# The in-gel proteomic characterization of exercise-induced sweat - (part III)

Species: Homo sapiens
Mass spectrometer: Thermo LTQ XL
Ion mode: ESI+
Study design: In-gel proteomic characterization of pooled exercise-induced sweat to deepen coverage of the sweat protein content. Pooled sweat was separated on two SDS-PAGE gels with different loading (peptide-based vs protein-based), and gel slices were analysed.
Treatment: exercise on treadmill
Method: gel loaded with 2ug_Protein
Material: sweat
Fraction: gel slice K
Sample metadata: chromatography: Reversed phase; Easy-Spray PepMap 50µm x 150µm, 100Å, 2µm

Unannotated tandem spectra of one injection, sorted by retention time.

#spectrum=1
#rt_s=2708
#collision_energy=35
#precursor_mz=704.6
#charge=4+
535.4/37
585.1/51
641.3/52
645.0/34
677.0/52
686.1/47
687.0/48
732.6/78
768.0/100
824.5/61
825.2/37
857.9/34
874.3/82
890.9/62
$$$$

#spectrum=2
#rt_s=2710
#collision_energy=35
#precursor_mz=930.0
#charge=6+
758.6/54
858.7/46
896.6/31
903.8/86
907.1/100
910.9/36
961.0/58
998.6/32
1037.7/40
1133.7/63
1138.6/48
1144.5/55
1201.1/58
1205.6/73
$$$$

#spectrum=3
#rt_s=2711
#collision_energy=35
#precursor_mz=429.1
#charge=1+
319.1/5
341.1/100
358.2/5
358.9/8
411.1/5
$$$$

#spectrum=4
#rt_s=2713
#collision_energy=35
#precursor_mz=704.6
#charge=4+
526.2/26
535.3/31
584.8/51
632.4/25
641.4/63
668.0/33
686.1/81
686.9/53
732.5/55
768.1/93
824.7/100
857.6/42
874.3/74
961.0/27
$$$$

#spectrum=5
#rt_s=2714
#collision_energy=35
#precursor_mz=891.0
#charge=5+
777.0/21
781.2/34
799.7/28
834.5/26
872.9/58
873.7/36
878.0/22
878.6/100
964.9/46
965.7/34
1049.3/22
1136.1/23
1203.0/30
1203.9/28
$$$$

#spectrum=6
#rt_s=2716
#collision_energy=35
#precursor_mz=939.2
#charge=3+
585.1/60
669.5/70
670.6/50
893.0/62
893.7/52
921.6/48
1074.3/49
1075.3/55
1168.8/79
1236.8/100
1281.8/45
1352.8/45
1451.9/89
1453.0/52
$$$$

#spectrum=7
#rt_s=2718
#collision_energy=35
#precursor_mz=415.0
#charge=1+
327.0/100
344.8/13
396.3/5
397.1/13
399.0/6
$$$$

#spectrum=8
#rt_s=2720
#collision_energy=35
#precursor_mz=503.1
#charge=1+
221.2/8
281.1/100
298.3/4
298.9/11
341.0/11
415.1/36
443.5/4
444.2/4
457.1/3
466.7/4
482.9/4
484.1/5
485.0/22
$$$$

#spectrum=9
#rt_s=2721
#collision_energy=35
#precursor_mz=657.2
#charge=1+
204.1/36
274.0/24
292.1/16
366.2/100
542.2/7
543.2/9
563.1/8
595.2/7
597.5/7
611.1/8
620.8/13
636.7/7
638.7/33
639.4/20
$$$$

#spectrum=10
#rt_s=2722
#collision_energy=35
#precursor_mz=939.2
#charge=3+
669.4/55
893.6/77
909.5/56
920.9/66
1074.5/49
1135.7/49
1168.5/83
1170.9/50
1236.8/100
1237.9/75
1336.1/59
1452.0/73
1463.8/50
1923.7/54
$$$$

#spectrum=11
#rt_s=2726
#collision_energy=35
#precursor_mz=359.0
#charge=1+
268.0/8
269.1/16
270.1/21
271.0/8
287.0/5
288.0/5
323.0/4
327.0/10
339.1/4
340.4/11
341.1/100
342.2/5
343.1/5
358.8/6
$$$$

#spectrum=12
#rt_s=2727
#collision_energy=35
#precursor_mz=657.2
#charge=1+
204.0/39
274.1/27
292.0/26
366.2/100
495.2/16
543.0/15
593.2/9
598.0/17
611.1/7
613.1/12
621.2/16
638.1/9
639.0/68
640.0/10
$$$$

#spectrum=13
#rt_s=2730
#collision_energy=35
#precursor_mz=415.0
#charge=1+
327.0/100
344.2/3
344.9/11
396.3/6
397.1/12
399.2/4
$$$$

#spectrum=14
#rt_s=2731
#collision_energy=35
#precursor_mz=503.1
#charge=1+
221.1/6
281.1/100
298.8/7
341.1/9
414.5/4
415.2/30
443.0/4
457.1/3
467.2/3
484.4/14
485.2/22
$$$$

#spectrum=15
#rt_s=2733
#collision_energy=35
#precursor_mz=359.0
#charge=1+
268.3/5
269.1/13
270.1/20
271.2/7
288.1/3
299.0/3
318.1/3
327.0/12
330.6/5
339.8/6
341.0/100
342.4/5
359.0/7
$$$$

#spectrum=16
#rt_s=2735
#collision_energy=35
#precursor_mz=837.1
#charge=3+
761.0/65
799.0/19
818.6/30
819.6/17
934.5/21
935.4/17
989.9/28
998.7/35
999.4/29
1054.5/25
1063.5/100
1098.9/61
1099.8/20
1149.5/30
$$$$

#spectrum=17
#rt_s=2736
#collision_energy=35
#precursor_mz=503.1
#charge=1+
221.1/9
265.1/4
281.1/100
298.3/7
299.0/5
341.3/14
415.2/25
444.1/5
467.2/3
482.3/3
484.3/9
485.0/24
$$$$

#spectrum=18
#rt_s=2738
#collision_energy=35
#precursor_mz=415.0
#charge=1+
327.0/100
344.3/4
344.9/10
396.4/6
397.1/8
399.1/4
$$$$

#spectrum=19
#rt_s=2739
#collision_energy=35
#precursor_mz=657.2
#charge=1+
204.0/46
274.2/29
292.1/20
366.1/100
543.2/35
563.1/22
594.1/16
597.0/17
598.2/17
620.7/16
637.1/16
638.5/74
639.3/61
648.2/16
$$$$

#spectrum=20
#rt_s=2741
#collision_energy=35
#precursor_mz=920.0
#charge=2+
478.4/54
591.5/28
662.5/28
733.5/26
806.7/68
820.6/75
1020.6/36
1230.8/100
1231.9/54
1317.8/64
1318.9/22
1361.9/38
1362.9/20
1464.9/30
$$$$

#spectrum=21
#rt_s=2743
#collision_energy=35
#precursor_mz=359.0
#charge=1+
268.0/8
269.1/18
270.0/26
271.0/12
288.0/4
289.0/4
300.1/4
313.1/4
327.0/9
340.5/24
341.1/100
342.2/7
343.1/5
358.8/8
$$$$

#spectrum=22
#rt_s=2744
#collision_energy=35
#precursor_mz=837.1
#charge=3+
760.9/25
766.7/16
797.7/15
799.6/21
818.9/30
825.4/16
934.9/56
990.3/21
998.8/20
999.4/22
1063.3/70
1064.0/100
1099.1/76
1149.4/31
$$$$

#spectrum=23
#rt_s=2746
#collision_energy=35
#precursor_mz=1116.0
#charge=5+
954.2/22
1043.4/24
1094.7/26
1099.3/38
1100.1/51
1103.3/100
1171.1/26
1175.7/27
1225.9/27
1267.2/28
1285.9/33
1286.7/22
1321.8/22
1343.5/26
$$$$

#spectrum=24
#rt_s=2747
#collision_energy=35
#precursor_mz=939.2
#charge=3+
585.0/54
669.1/50
677.0/52
892.4/51
893.6/48
907.5/89
908.8/61
921.6/58
1074.0/65
1075.0/48
1169.9/48
1237.5/100
1352.8/55
1451.8/67
$$$$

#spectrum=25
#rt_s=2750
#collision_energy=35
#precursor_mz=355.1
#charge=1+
267.0/100
284.9/17
337.1/3
339.1/5
$$$$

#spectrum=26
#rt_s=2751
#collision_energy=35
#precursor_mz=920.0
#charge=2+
478.4/64
591.5/47
662.5/35
733.4/32
806.6/53
820.6/72
1020.6/34
1230.9/100
1231.9/44
1317.9/72
1344.7/23
1361.8/43
1362.8/26
1464.9/26
$$$$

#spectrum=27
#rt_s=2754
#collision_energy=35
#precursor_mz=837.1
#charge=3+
262.2/12
732.7/22
760.6/40
799.3/28
818.0/11
819.0/29
934.9/27
990.4/11
998.6/22
1063.4/100
1099.0/68
1099.9/11
1149.4/22
1150.2/11
$$$$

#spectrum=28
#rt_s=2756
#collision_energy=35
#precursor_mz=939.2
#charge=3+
535.3/51
669.6/53
825.0/41
893.6/48
898.5/61
921.0/51
923.9/64
1074.6/50
1091.7/51
1169.1/69
1236.6/100
1237.5/66
1238.5/59
1452.0/80
$$$$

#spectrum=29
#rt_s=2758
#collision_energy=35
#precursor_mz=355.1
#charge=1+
267.0/100
285.0/17
337.1/3
339.2/4
$$$$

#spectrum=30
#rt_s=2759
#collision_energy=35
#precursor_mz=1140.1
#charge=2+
964.9/17
973.5/16
1017.6/15
1074.9/24
1083.7/19
1084.3/21
1109.8/19
1113.7/20
1118.3/20
1122.0/24
1122.7/38
1123.4/100
1126.3/17
1306.8/15
$$$$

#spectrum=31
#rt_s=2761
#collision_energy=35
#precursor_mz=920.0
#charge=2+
478.4/59
591.6/34
609.4/23
662.6/41
806.5/48
807.1/35
820.6/60
902.0/46
1019.9/24
1020.8/50
1230.8/100
1231.9/43
1317.9/93
1361.7/41
$$$$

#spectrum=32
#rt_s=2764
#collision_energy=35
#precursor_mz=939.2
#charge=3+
585.1/44
669.6/100
765.4/57
892.7/41
906.0/40
919.1/41
920.5/78
1074.1/48
1075.1/50
1090.9/41
1236.3/38
1237.8/47
1352.8/52
1451.8/70
$$$$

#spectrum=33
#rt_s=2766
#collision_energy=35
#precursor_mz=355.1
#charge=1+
267.0/100
285.0/19
337.1/3
339.1/5
$$$$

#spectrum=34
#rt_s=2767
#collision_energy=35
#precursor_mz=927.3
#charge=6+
758.5/42
827.2/24
894.4/53
900.6/28
904.0/49
957.6/34
1008.7/27
1037.7/25
1129.8/30
1144.2/25
1154.4/25
1157.7/56
1196.7/34
1201.3/100
$$$$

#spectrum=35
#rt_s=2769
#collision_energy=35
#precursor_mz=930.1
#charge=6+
758.6/48
875.8/43
882.4/41
898.1/51
903.6/100
907.1/54
911.5/53
912.4/36
998.8/50
1038.4/59
1138.0/50
1162.0/41
1200.7/45
1205.4/71
$$$$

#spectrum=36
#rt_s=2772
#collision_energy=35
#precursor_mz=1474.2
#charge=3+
792.5/56
801.2/100
1336.5/23
1450.2/92
1452.9/29
1497.1/28
1557.8/47
1601.5/22
1617.9/53
1651.2/27
1842.6/23
1864.7/35
1882.0/37
1975.6/37
$$$$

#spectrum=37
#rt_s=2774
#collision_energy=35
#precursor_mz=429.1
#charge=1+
319.1/5
341.1/100
358.8/9
411.1/5
$$$$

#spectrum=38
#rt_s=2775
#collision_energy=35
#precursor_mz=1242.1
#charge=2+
871.7/68
1022.5/100
1023.6/16
1092.4/24
1133.6/21
1150.6/33
1205.6/52
1333.9/22
1391.7/25
1461.8/83
1463.1/17
1554.9/17
1612.9/36
1988.2/16
$$$$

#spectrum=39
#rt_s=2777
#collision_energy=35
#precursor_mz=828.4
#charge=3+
714.3/19
735.7/20
778.1/20
810.0/36
810.9/34
885.7/71
959.3/100
994.6/92
995.3/56
1051.1/50
1051.8/31
1108.1/42
1462.0/19
1612.8/26
$$$$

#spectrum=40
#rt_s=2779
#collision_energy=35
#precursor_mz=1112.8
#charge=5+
952.9/24
958.9/42
959.7/27
1053.4/47
1171.3/38
1196.3/38
1201.5/70
1202.5/30
1221.1/46
1225.2/100
1253.2/32
1282.2/36
1344.4/29
1437.7/31
$$$$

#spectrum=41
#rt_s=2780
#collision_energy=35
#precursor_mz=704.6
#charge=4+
535.5/31
585.0/36
641.2/48
667.9/26
676.9/30
683.1/24
686.5/47
732.7/76
768.2/100
824.8/85
857.7/29
874.5/80
890.6/25
960.3/29
$$$$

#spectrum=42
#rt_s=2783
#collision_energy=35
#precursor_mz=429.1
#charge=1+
318.9/7
341.1/100
358.7/9
410.4/4
411.1/5
$$$$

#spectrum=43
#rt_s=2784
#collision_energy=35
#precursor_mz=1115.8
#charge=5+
942.4/36
1096.3/32
1099.6/45
1100.3/48
1103.5/100
1184.2/34
1200.4/64
1212.7/30
1224.9/76
1225.7/41
1229.0/72
1284.3/30
1285.9/61
1344.1/45
$$$$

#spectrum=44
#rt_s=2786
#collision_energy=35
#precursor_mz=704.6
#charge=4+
449.4/32
535.4/31
585.1/62
641.6/70
677.1/63
686.6/66
687.5/35
732.7/84
768.1/100
768.8/50
824.9/93
874.0/58
874.7/41
960.4/37
$$$$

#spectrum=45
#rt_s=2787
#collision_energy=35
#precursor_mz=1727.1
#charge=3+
1156.4/100
1236.8/39
1368.5/16
1505.0/28
1896.7/79
$$$$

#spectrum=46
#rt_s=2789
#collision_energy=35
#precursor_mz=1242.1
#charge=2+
871.6/100
1022.5/96
1087.5/18
1092.9/27
1113.7/18
1197.9/25
1199.7/20
1205.8/25
1214.7/17
1261.8/21
1367.7/16
1436.6/27
1461.8/63
1462.5/17
$$$$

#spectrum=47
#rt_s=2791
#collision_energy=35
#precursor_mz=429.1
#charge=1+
319.0/6
341.1/100
358.6/12
411.1/5
$$$$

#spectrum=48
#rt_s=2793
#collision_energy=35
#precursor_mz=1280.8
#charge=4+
913.7/25
994.4/24
1047.1/28
1144.2/29
1166.1/28
1203.1/29
1208.6/49
1223.1/43
1253.3/23
1262.6/100
1263.5/24
1335.2/26
1489.7/32
1731.2/28
$$$$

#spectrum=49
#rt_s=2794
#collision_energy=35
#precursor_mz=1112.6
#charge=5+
959.2/79
1049.8/40
1053.3/100
1054.4/36
1090.6/40
1171.7/63
1201.8/79
1214.0/37
1224.9/79
1225.7/39
1281.8/48
1338.3/50
1343.7/46
1438.2/78
$$$$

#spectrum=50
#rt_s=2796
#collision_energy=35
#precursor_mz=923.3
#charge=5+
788.3/35
789.3/42
790.3/25
794.6/23
822.9/29
890.4/95
1037.7/100
1038.7/90
1039.7/46
1059.4/32
1143.1/26
1149.1/78
1186.8/26
1192.7/47
$$$$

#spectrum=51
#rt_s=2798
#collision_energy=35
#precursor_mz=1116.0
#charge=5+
958.1/28
1059.6/19
1085.0/35
1097.7/22
1099.1/41
1099.9/38
1103.5/100
1184.2/20
1221.6/18
1224.5/21
1253.8/22
1256.4/24
1266.3/20
1269.5/17
$$$$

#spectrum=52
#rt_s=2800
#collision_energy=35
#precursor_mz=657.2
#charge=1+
203.6/3
204.2/38
274.2/18
292.2/11
366.1/100
543.0/5
598.0/5
611.2/6
637.1/5
638.7/15
639.5/8
$$$$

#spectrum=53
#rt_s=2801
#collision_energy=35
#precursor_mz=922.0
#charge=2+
788.3/60
806.4/17
807.4/27
885.7/15
899.4/16
900.5/10
902.5/16
903.5/14
904.3/22
905.9/14
912.8/12
1037.7/100
1150.9/11
1320.0/11
$$$$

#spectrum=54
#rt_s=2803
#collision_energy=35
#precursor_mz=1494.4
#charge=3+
856.8/35
1202.8/21
1232.3/23
1260.8/20
1301.8/20
1317.0/33
1341.3/31
1398.8/80
1414.8/25
1422.5/100
1456.3/25
1696.6/24
1769.6/55
1842.0/22
$$$$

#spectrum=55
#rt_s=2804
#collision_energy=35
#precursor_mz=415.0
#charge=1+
327.0/100
344.2/4
345.0/12
396.4/7
397.2/8
399.3/3
$$$$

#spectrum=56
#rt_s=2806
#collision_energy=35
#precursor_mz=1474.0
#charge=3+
867.6/56
874.0/25
918.6/12
1076.6/18
1132.4/52
1136.3/38
1159.8/41
1371.4/91
1392.4/28
1429.4/13
1455.8/87
1524.8/100
1584.1/14
1662.7/29
$$$$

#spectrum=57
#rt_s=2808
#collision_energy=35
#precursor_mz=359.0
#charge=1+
268.1/7
269.1/17
270.0/22
271.0/6
287.2/4
327.1/11
339.1/4
341.1/100
343.0/4
359.1/3
$$$$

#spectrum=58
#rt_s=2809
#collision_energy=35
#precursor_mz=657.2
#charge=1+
204.1/37
274.1/20
292.1/16
366.2/100
542.7/10
562.5/5
598.0/6
613.2/7
619.0/4
620.6/6
636.3/7
637.3/4
638.7/34
639.4/21
$$$$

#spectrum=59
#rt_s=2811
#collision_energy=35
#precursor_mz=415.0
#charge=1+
327.0/100
344.3/3
345.0/9
396.2/4
397.1/13
399.2/5
$$$$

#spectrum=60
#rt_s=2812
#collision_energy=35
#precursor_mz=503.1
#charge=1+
221.2/8
264.9/3
281.1/100
298.7/7
341.2/12
409.2/4
415.1/27
444.1/4
457.1/3
467.0/4
483.1/3
484.4/8
485.2/19
$$$$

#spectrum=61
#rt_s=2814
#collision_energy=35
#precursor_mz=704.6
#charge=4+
526.5/19
535.5/20
585.0/32
641.6/46
667.9/27
677.0/42
686.5/82
732.7/74
768.2/100
824.7/71
857.6/22
874.4/64
890.8/22
960.4/32
$$$$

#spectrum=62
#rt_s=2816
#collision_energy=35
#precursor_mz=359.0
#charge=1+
268.1/7
269.1/14
270.0/22
271.1/9
286.8/5
287.9/4
318.0/3
327.0/13
339.1/3
341.0/100
342.2/4
343.1/3
359.0/7
$$$$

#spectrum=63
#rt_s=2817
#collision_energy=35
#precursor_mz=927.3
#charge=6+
758.6/31
845.5/30
858.5/29
882.5/36
896.6/48
903.8/100
957.6/42
968.5/49
973.0/29
1138.5/38
1144.4/40
1182.4/29
1201.4/97
1214.9/30
$$$$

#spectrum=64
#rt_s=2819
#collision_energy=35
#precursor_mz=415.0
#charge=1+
327.0/100
344.8/13
396.3/7
397.1/12
399.1/5
$$$$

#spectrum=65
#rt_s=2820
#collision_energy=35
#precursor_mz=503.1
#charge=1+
221.1/8
265.2/3
281.0/100
298.3/5
299.0/5
341.0/10
415.1/29
444.1/4
484.5/10
485.2/12
$$$$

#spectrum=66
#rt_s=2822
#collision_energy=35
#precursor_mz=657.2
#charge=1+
204.2/38
274.2/36
292.2/17
366.1/100
542.6/12
543.3/21
562.6/12
597.0/11
598.0/28
627.0/12
637.4/10
638.2/28
639.1/96
640.1/16
$$$$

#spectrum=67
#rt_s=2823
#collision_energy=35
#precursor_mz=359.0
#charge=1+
268.3/8
269.1/18
270.0/27
270.9/11
287.3/4
313.2/5
315.1/5
326.9/10
339.1/5
340.5/13
341.1/100
342.2/5
343.1/5
358.9/7
$$$$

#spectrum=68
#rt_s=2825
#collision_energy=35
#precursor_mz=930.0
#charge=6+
758.6/68
858.5/69
882.5/61
903.6/100
907.0/87
912.5/48
960.6/53
968.7/45
999.0/47
1037.5/78
1133.6/99
1138.6/64
1200.8/48
1205.3/100
$$$$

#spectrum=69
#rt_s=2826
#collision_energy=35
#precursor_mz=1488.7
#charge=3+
893.3/20
920.3/19
1220.0/7
1405.7/82
1410.7/77
1444.8/11
1454.6/22
1461.2/100
1466.2/40
1468.9/22
1728.0/66
1761.3/34
1879.7/33
$$$$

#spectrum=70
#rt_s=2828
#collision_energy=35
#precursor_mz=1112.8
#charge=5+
959.1/89
1053.4/100
1134.4/45
1167.9/44
1192.0/45
1202.2/50
1220.9/74
1224.8/77
1225.5/68
1253.3/85
1282.0/83
1332.9/52
1437.8/88
1438.8/51
$$$$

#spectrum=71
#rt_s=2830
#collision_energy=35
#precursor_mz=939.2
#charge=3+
500.2/60
669.7/64
901.0/59
920.6/59
1082.3/73
1168.7/83
1171.0/100
1236.4/88
1237.5/87
1281.9/96
1335.7/70
1352.8/58
1451.9/92
1452.9/85
$$$$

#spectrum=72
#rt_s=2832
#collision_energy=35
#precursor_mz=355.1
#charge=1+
267.0/100
285.1/17
337.1/3
339.2/4
$$$$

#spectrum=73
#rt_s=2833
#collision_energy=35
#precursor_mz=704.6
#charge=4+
535.6/26
584.7/34
589.9/26
641.5/32
676.9/52
683.4/32
686.3/59
687.2/41
732.7/100
768.0/96
824.5/44
874.1/49
890.6/59
909.7/28
$$$$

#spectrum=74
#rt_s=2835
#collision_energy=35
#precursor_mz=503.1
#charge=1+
221.1/7
265.1/5
281.0/100
298.2/4
298.9/7
341.1/7
409.1/4
415.1/29
443.0/4
458.7/4
484.5/13
485.2/12
$$$$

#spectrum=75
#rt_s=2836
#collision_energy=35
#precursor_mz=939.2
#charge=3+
584.9/64
641.7/60
765.5/72
893.6/63
921.1/79
1069.6/61
1091.0/65
1168.7/76
1169.9/66
1236.6/93
1237.5/100
1281.8/84
1352.9/84
1452.4/59
$$$$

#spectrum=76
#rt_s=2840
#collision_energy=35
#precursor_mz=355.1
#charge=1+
267.0/100
284.6/6
285.2/10
339.1/4
$$$$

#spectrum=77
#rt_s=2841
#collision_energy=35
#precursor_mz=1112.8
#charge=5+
932.7/37
959.1/76
1053.1/50
1090.8/51
1171.5/66
1196.0/61
1196.9/72
1201.8/49
1220.7/68
1225.3/61
1253.6/100
1258.7/33
1282.3/42
1343.7/43
$$$$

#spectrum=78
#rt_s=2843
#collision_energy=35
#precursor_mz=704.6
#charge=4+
535.5/29
584.9/21
632.6/20
641.6/28
676.9/20
686.4/27
687.1/19
732.7/58
768.3/100
824.8/46
874.1/21
874.7/36
890.8/19
960.3/17
$$$$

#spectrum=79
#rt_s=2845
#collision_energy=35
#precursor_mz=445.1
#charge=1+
341.1/17
350.8/4
358.6/4
386.1/3
409.1/4
426.4/5
427.0/23
429.0/100
$$$$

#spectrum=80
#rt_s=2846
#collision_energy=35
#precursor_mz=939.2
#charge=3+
641.3/45
669.5/40
677.2/39
921.6/46
1006.7/41
1074.4/50
1091.0/66
1168.9/49
1236.9/100
1237.8/83
1281.7/38
1335.6/46
1352.8/46
1451.9/69
$$$$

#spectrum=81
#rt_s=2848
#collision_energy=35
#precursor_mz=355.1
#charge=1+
267.0/100
285.0/17
337.1/3
339.2/5
$$$$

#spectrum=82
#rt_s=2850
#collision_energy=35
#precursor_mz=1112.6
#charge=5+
951.5/30
953.4/26
1045.5/24
1053.5/30
1171.3/28
1172.0/31
1196.3/43
1201.4/39
1225.2/100
1253.1/28
1258.6/20
1282.0/56
1437.4/23
1438.3/22
$$$$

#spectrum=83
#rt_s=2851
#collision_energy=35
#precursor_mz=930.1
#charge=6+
758.6/79
770.4/47
882.3/50
898.7/42
899.4/45
906.8/44
907.4/42
911.8/91
960.4/100
968.5/76
1037.4/43
1161.9/69
1200.7/61
1205.4/48
$$$$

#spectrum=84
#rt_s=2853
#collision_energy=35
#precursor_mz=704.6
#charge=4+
585.0/31
641.6/66
644.8/36
677.0/45
686.2/39
686.9/37
732.9/73
768.4/85
824.7/100
857.6/31
874.1/47
890.5/39
910.1/25
960.4/50
$$$$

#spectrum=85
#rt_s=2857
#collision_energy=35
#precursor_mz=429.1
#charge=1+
318.9/5
341.1/100
358.8/11
410.3/4
411.1/6
$$$$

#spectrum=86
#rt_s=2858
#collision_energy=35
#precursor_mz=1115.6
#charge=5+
943.6/33
959.2/29
964.4/35
1045.7/33
1075.1/29
1099.5/69
1103.5/100
1184.5/34
1200.5/54
1212.9/36
1218.6/33
1229.3/59
1329.9/37
1344.3/36
$$$$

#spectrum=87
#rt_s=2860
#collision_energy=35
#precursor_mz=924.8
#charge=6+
757.3/47
779.9/49
780.7/37
810.0/41
894.9/82
905.9/100
907.0/52
908.3/88
968.4/74
1007.4/49
1037.8/41
1038.8/38
1149.9/38
1153.5/42
$$$$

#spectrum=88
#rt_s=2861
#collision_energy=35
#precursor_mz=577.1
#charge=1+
221.1/20
266.9/9
281.2/24
355.1/39
415.2/14
477.2/9
483.1/17
489.1/16
517.2/12
518.1/13
533.3/9
540.8/14
558.3/26
559.1/100
$$$$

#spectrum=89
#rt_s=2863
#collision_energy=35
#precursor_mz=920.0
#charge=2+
806.3/100
857.1/41
885.6/51
887.4/78
901.5/94
902.2/55
905.4/50
906.5/39
1020.8/41
1040.2/38
1060.4/70
1116.7/41
1230.6/72
1317.9/57
$$$$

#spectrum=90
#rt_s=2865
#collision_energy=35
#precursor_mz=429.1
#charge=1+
318.8/5
341.0/100
358.6/15
411.1/6
$$$$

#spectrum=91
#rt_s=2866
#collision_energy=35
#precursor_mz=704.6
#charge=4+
526.5/30
535.4/39
585.0/54
641.7/50
677.2/48
687.1/49
732.6/92
768.1/67
768.7/59
824.8/100
874.2/59
890.8/37
909.8/33
960.6/47
$$$$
